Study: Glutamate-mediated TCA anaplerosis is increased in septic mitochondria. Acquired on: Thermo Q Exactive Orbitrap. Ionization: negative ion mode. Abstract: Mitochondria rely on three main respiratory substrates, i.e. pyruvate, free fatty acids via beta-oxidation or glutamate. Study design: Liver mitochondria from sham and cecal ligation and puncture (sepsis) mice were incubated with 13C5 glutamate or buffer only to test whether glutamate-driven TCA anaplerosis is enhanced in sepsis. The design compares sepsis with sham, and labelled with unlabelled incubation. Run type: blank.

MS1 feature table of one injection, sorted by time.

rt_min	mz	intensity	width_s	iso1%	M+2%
30.06	665.377	2.2e6	5	41	-
30.06	399.360	1.9e6	6	24	-
30.06	519.382	1.2e6	6	42	-
30.06	77.919	1.2e6	11	-	-
30.06	808.556	4.7e6	7	57	17
30.06	198.150	3.3e6	6	16	-
30.06	771.533	2.9e6	5	47	-
30.06	71.050	2.9e6	6	-	-
30.06	605.364	2.3e6	6	36	-
30.06	314.177	2.3e6	10	-	-
30.06	309.579	2.0e6	2	-	-
30.06	698.478	1.6e6	5	-	-
30.06	599.400	1.5e6	7	-	-
30.06	794.525	1.4e6	5	39	-
30.06	416.322	1.2e6	8	-	-
30.07	96.960	2.3e6	15	-	-
30.08	394.176	1.7e6	7	-	-
30.08	825.554	1.2e6	13	-	-
30.09	311.162	1.0e7	7	-	-
30.09	119.050	1.6e6	11	-	-
30.09	670.472	1.5e6	7	-	-
30.09	486.429	1.2e6	7	36	-
30.10	667.509	4.1e6	10	41	-
30.10	723.534	1.3e6	13	-	-
30.12	377.238	1.5e6	7	22	-
30.13	311.186	3.0e6	13	-	-
30.13	385.345	1.9e6	5	27	-
30.13	212.203	1.4e6	5	-	-
30.14	737.550	1.2e7	15	48	11
30.15	283.229	8.0e6	8	19	-
30.15	353.175	1.5e6	19	-	-
30.16	271.229	1.4e7	6	17	-
30.16	184.135	3.6e6	5	13	-
30.17	369.277	8.4e6	7	19	-
30.17	371.293	6.0e6	11	-	-
30.17	483.382	2.2e6	5	21	-
30.17	726.554	1.9e6	18	25	-
30.18	327.164	2.2e6	8	-	-
30.19	278.188	1.6e6	15	-	-
30.20	649.463	1.2e6	3	37	-
30.21	361.272	3.3e6	6	18	-
30.21	402.277	2.7e6	5	29	-
30.21	196.135	1.4e6	8	-	-
30.21	336.255	1.4e6	7	24	-
30.22	428.351	3.0e6	14	-	-
30.22	471.382	1.7e6	10	31	-
30.22	236.166	1.2e6	5	-	-
30.23	110.976	1.3e7	18	-	-
30.23	250.182	1.0e7	5	16	-
30.23	322.240	2.9e6	6	22	-
30.23	437.109	2.5e6	14	-	-
30.23	225.234	2.5e6	5	-	-
30.23	461.353	2.4e6	13	26	27
30.23	382.261	2.4e6	5	23	-
30.23	266.213	2.4e6	13	18	-
30.23	353.282	2.2e6	15	-	-
30.23	255.197	1.7e6	11	-	-
30.23	397.308	1.7e6	6	-	-
30.23	373.264	1.5e6	5	-	-
30.23	365.234	1.3e6	6	-	-
30.23	391.311	1.2e6	11	-	-
30.23	439.106	1.2e6	13	-	-
30.24	337.287	1.5e7	5	21	-
30.24	322.276	1.6e6	6	24	-
30.24	365.282	1.3e6	7	23	-
30.25	223.171	1.6e6	6	-	-
30.25	317.213	1.3e6	8	-	-
30.25	429.371	4.0e6	5	22	-
30.25	465.335	4.0e6	6	31	-
30.25	306.245	2.1e6	5	23	-
30.25	406.322	1.3e6	9	-	-
30.26	199.171	1.2e7	7	11	-
30.26	481.403	6.9e6	6	26	-
30.26	399.324	3.4e6	11	29	-
30.26	429.298	2.0e6	6	-	-
30.26	324.255	1.7e6	6	-	-
30.26	350.234	1.7e6	12	23	-
30.26	331.268	1.5e6	22	-	-
30.26	404.246	1.2e6	9	-	-
30.26	402.131	1.2e6	19	-	-
30.28	389.078	9.3e6	7	20	17
30.28	341.128	8.8e6	7	9	9
30.28	281.107	6.7e6	6	7	10
30.28	431.370	4.7e6	9	-	-
30.28	449.099	2.8e6	7	18	17
30.28	98.061	2.1e6	6	-	-
30.28	487.413	1.4e6	13	28	-
30.29	473.398	1.1e7	19	-	-
30.29	263.166	4.9e6	6	19	-
30.29	250.138	2.5e6	2	-	-
30.29	427.383	2.2e6	16	-	-
30.29	425.054	1.8e6	7	-	-
30.30	443.387	3.2e6	6	25	-
30.30	399.276	1.6e6	6	-	-
30.30	422.340	1.2e6	6	27	-
30.32	359.256	4.9e6	6	19	-
30.33	263.214	4.0e6	6	17	-
30.33	251.143	2.7e6	6	-	-
30.33	309.329	1.6e6	5	-	-
30.33	495.380	1.5e6	6	30	-
30.33	784.724	1.3e6	5	51	-
30.33	242.250	1.2e6	5	-	-
30.34	457.377	8.4e6	5	27	-
30.34	433.333	5.2e6	5	27	30
30.34	397.356	4.0e6	5	25	-
30.34	449.353	3.3e6	14	27	-
30.34	344.281	2.1e6	9	33	-
30.34	827.754	1.9e6	4	67	-
30.34	811.735	1.3e6	3	58	-
30.34	745.648	1.2e6	5	42	-
30.35	723.546	8.4e6	5	41	-
30.35	493.403	5.7e6	5	30	-
30.35	356.281	5.6e6	5	21	-
30.35	315.255	4.0e6	6	20	-
30.35	701.605	3.7e6	6	49	12
30.35	460.352	3.1e6	5	-	-
30.35	297.255	2.4e6	7	27	-
30.35	211.171	2.1e6	9	-	-
30.35	323.191	1.7e6	7	-	-
30.35	382.297	1.4e6	5	-	-
30.35	512.445	1.3e6	6	32	-
30.35	367.261	1.3e6	7	-	-
30.35	398.292	1.3e6	6	-	-
30.36	338.271	9.8e6	6	22	-
30.36	751.565	4.4e6	9	47	-
30.36	294.183	4.1e6	2	-	-
30.36	250.140	3.0e6	2	-	-
30.36	198.150	1.3e6	6	-	-
30.37	373.046	5.1e6	5	19	18
30.37	569.233	4.8e6	6	37	8
30.37	283.240	2.3e6	5	19	-
30.37	336.219	2.1e6	7	32	-
30.38	691.541	1.3e6	7	39	-
30.39	257.213	6.0e6	10	-	-
30.39	246.151	2.7e6	6	-	-
30.39	433.068	2.5e6	5	27	18
30.39	270.208	1.5e6	5	-	-
30.39	357.313	1.3e6	17	24	-
30.40	312.219	8.5e6	6	23	-
30.40	496.413	7.4e6	6	26	5
30.40	474.401	3.6e6	20	15	-
30.40	299.271	1.6e6	7	-	-
30.40	557.444	1.5e6	6	37	-
30.40	221.155	1.3e6	20	-	-
30.41	529.307	6.3e6	6	27	-
30.41	483.382	1.4e6	5	40	-
30.42	359.292	2.7e6	6	23	-
30.42	323.200	2.1e6	10	19	-
30.42	321.231	1.5e6	7	-	-
30.42	281.224	1.4e6	6	-	-
30.43	203.129	1.5e7	13	12	-
30.43	337.185	1.5e7	15	20	4
30.43	284.224	1.2e7	16	-	-
30.43	429.335	4.8e6	7	27	-
30.43	141.092	3.4e6	43	-	-
30.43	510.393	2.5e6	4	31	-
30.43	96.960	2.4e6	3	-	-
30.43	531.447	2.3e6	5	34	-
30.43	410.329	1.4e6	4	-	-
30.43	613.553	1.4e6	3	-	-
30.43	601.310	1.2e6	3	-	-
30.44	487.402	1.3e7	5	33	5
30.44	281.174	7.8e6	5	16	-
30.44	391.272	6.8e6	6	20	-
30.44	143.108	5.4e6	13	9	-
30.44	343.286	5.0e6	5	21	-
30.44	484.402	4.7e6	5	30	-
30.44	573.333	2.7e6	6	31	-
30.44	335.246	1.8e6	5	27	-
30.44	707.561	1.5e6	5	36	-
30.44	555.512	1.3e6	6	32	-
30.44	280.229	1.3e6	7	-	-
30.44	502.413	5.1e6	5	33	-
30.44	685.458	2.2e6	4	41	-
30.44	255.208	1.9e6	5	-	-
30.45	325.193	3.1e6	3	-	-
30.45	196.171	2.1e6	17	-	-
30.45	325.249	1.3e6	10	31	-
30.46	717.462	5.1e6	6	42	12
30.46	739.566	4.1e6	17	-	-
30.46	619.372	2.0e6	4	52	-
30.46	695.503	1.2e6	5	52	-
30.47	325.173	7.7e6	18	-	-
30.47	325.170	3.9e6	11	-	-
30.47	285.227	2.3e6	14	-	-
30.47	651.442	1.8e6	5	37	-
30.47	753.545	1.3e6	7	40	-
30.47	617.358	1.3e6	6	35	-
30.48	149.010	1.0e7	5	-	-
30.48	371.292	5.5e6	6	23	-
30.48	166.041	2.6e6	5	-	-
30.48	234.151	1.3e6	7	-	-
30.49	325.203	1.5e6	13	-	-
30.49	323.482	1.3e6	10	-	-
30.50	346.251	1.3e7	6	24	-
30.50	740.569	2.2e6	15	21	-
30.50	150.009	1.3e6	5	-	-
30.51	407.189	4.7e6	16	-	-
30.51	321.221	3.4e6	7	23	-
30.51	428.314	1.8e6	6	-	-
